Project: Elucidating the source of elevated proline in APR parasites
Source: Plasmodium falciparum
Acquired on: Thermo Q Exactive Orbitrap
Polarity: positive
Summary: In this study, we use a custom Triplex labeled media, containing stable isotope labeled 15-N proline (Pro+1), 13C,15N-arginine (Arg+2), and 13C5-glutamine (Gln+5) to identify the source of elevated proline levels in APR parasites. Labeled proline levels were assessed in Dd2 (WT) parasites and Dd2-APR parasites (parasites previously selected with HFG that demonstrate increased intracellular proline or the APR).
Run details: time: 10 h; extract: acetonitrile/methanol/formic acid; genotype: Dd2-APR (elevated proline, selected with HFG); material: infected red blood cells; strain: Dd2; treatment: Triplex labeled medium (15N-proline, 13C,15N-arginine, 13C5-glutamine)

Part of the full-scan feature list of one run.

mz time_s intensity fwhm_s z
141.959 792 3.9e5 48 -
112.112 797 3.2e5 9 -
250.178 797 2.3e5 71 -
118.065 799 1.1e6 2 -
123.056 800 4.3e5 1 -
118.065 801 1.1e6 8 -
123.056 803 4.4e5 2 -
77.038 806 4.2e5 44 -
123.055 807 4.2e5 2 -
118.065 807 1.1e6 1 -
118.065 809 1.1e6 3 -
118.065 813 1.2e6 6 -
118.066 818 1.1e6 3 -
142.948 821 2.5e5 25 -
118.066 824 9.7e5 2 -
658.787 838 2.2e5 4 -
756.649 838 2.1e5 2 -
758.401 838 2.0e5 3 -
720.573 838 2.2e5 3 -
658.831 839 2.1e5 4 -
685.866 839 1.8e5 1 -
686.545 839 1.8e5 2 -
719.239 839 2.3e5 3 -
756.601 839 2.1e5 4 -
722.335 839 1.9e5 4 -
720.385 840 2.0e5 6 -
719.050 840 1.9e5 4 -
757.353 840 1.4e6 17 -
688.504 840 7.6e5 11 -
753.548 840 2.0e5 1 -
753.602 840 1.8e5 2 -
658.916 840 1.8e5 2 -
721.050 840 5.7e5 2 -
721.623 840 3.2e5 6 -
688.869 841 2.6e5 3 -
756.653 841 2.3e5 2 -
754.350 841 2.2e5 5 -
754.250 841 1.9e5 5 -
722.289 841 1.9e5 3 -
658.526 841 1.8e5 4 -
687.824 841 1.8e5 3 -
688.595 841 9.0e5 5 -
688.458 841 6.9e5 3 -
688.686 841 5.1e5 4 -
720.480 841 3.0e5 9 -
755.001 841 2.9e5 2 -
754.402 841 2.1e5 5 -
757.403 842 1.1e6 16 -
754.450 842 2.0e5 2 2
752.697 842 1.8e5 2 -
719.143 842 2.0e5 7 -
757.103 842 1.1e6 4 -
757.653 842 3.2e5 4 -
756.551 842 2.8e5 5 -
753.648 842 2.4e5 4 -
631.296 842 2.2e5 1 -
687.958 842 2.1e5 2 -
687.729 842 1.8e5 2 -
755.251 843 2.8e5 3 2
756.702 843 2.4e5 2 -
720.569 843 2.1e5 3 -
721.719 843 2.1e5 2 -
688.823 843 1.9e5 3 -
757.203 844 1.4e6 17 -
688.367 844 4.6e5 6 -
755.101 844 2.2e5 7 -
658.482 844 2.2e5 4 -
686.548 844 1.9e5 3 -
755.701 844 1.9e5 4 -
757.453 844 1.0e6 8 -
756.402 844 3.4e5 5 -
755.052 844 2.1e5 6 -
757.153 844 1.1e6 11 -
757.554 844 5.6e5 5 -
658.743 844 3.7e5 3 -
719.336 844 2.2e5 5 -
721.146 844 1.2e6 15 -
688.413 844 6.0e5 8 -
756.502 844 3.2e5 3 -
757.503 845 8.6e5 13 -
688.732 845 4.5e5 5 -
688.322 845 3.3e5 4 -
718.522 845 2.5e5 2 -
718.431 845 2.0e5 2 -
721.098 845 9.4e5 10 3
721.575 845 3.6e5 3 -
658.700 845 3.4e5 4 -
687.869 845 2.3e5 2 -
718.620 845 2.0e5 3 -
757.253 845 1.3e6 17 -
688.549 845 8.6e5 11 -
658.613 845 3.6e5 2 -
719.192 845 2.4e5 3 -
754.550 845 1.9e5 2 -
658.657 846 3.4e5 5 -
658.569 846 3.0e5 1 -
720.670 846 2.4e5 7 3
718.476 846 2.6e5 4 -
721.385 847 1.4e6 17 -
753.851 847 2.1e5 1 -
718.428 847 2.1e5 2 -
720.718 847 1.9e5 4 -
720.291 847 1.8e5 2 -
718.668 847 2.0e5 9 -
721.528 847 6.1e5 11 -
757.603 847 4.3e5 1 -
719.287 847 2.5e5 5 -
719.049 847 2.2e5 5 -
658.832 847 1.8e5 3 -
756.301 847 1.8e5 3 -
718.574 848 2.2e5 7 -
756.354 848 2.2e5 1 -
721.480 848 7.8e5 14 1
688.777 848 3.3e5 2 -
658.787 849 2.4e5 5 -
757.704 849 2.3e5 2 -
720.622 849 3.3e5 3 -
757.002 849 3.0e5 4 -
719.666 849 2.2e5 3 -
720.576 849 3.8e5 6 -
755.151 849 3.5e5 2 1
720.431 849 3.2e5 9 -
756.452 850 2.9e5 4 -
755.050 850 1.9e5 2 -
720.382 850 2.7e5 8 -
717.382 850 2.3e5 1 -
658.526 850 2.3e5 6 -
722.384 850 2.0e5 2 -
720.526 850 3.7e5 2 -
688.731 850 3.5e5 2 -
721.671 850 2.9e5 3 -
754.199 850 1.9e5 3 -
722.526 851 2.2e5 1 -
758.252 851 1.9e5 3 -
720.767 851 1.8e5 2 -
757.052 851 4.9e5 2 -
658.614 851 3.6e5 3 -
688.823 851 3.4e5 1 -
658.700 851 3.1e5 5 -
756.351 852 1.9e5 3 -
688.640 852 5.4e5 2 -
754.352 852 2.3e5 3 2
658.743 852 2.1e5 5 -
720.478 852 2.6e5 3 -
753.550 853 2.3e5 2 -
718.477 853 2.0e5 2 -
722.190 853 3.1e5 1 -
756.551 854 2.8e5 3 -
658.656 854 2.1e5 1 -
721.764 854 1.8e5 4 -
754.251 854 2.0e5 5 -
756.551 856 2.1e5 2 -
721.623 857 2.5e5 2 -
720.333 858 2.1e5 3 -
722.193 859 1.7e5 2 -
721.098 862 4.3e5 2 -
719.144 862 1.8e5 2 -
757.602 863 2.7e5 3 -
688.641 863 2.1e5 3 -
688.504 863 2.6e5 6 -
721.146 864 4.8e5 3 -
722.287 865 1.9e5 2 1
721.004 865 1.8e5 3 -
757.503 867 2.2e5 3 -
77.038 868 3.5e5 37 -
757.553 868 2.7e5 1 -
688.686 869 2.2e5 1 -
757.153 870 2.1e5 3 -
757.353 873 2.5e5 2 -
721.194 876 2.1e5 4 -
757.353 877 2.1e5 3 -
757.403 879 1.9e5 2 -
77.038 880 3.5e5 3 -
757.204 880 1.9e5 4 -
757.304 880 2.1e5 2 -
721.240 882 2.1e5 2 -
77.038 887 3.7e5 9 -
118.065 904 1.1e6 13 -
118.066 914 1.0e6 2 -
118.066 916 9.6e5 2 -
123.055 918 3.4e5 25 -
214.101 919 1.8e5 30 -
118.066 923 1.0e6 1 -
118.065 925 1.1e6 4 -
141.959 927 9.3e5 55 1
118.065 930 1.1e6 10 -
141.959 930 6.6e5 4 1
206.654 931 3.2e5 12 2
206.152 934 1.2e6 14 -
123.055 934 3.1e5 5 -
118.065 937 1.0e6 2 -
123.055 939 3.0e5 2 1
118.065 941 1.1e6 1 -
118.065 948 1.1e6 5 -
118.065 952 1.1e6 1 -
118.065 953 1.1e6 2 -
118.065 956 1.1e6 1 -
118.065 957 1.1e6 2 -
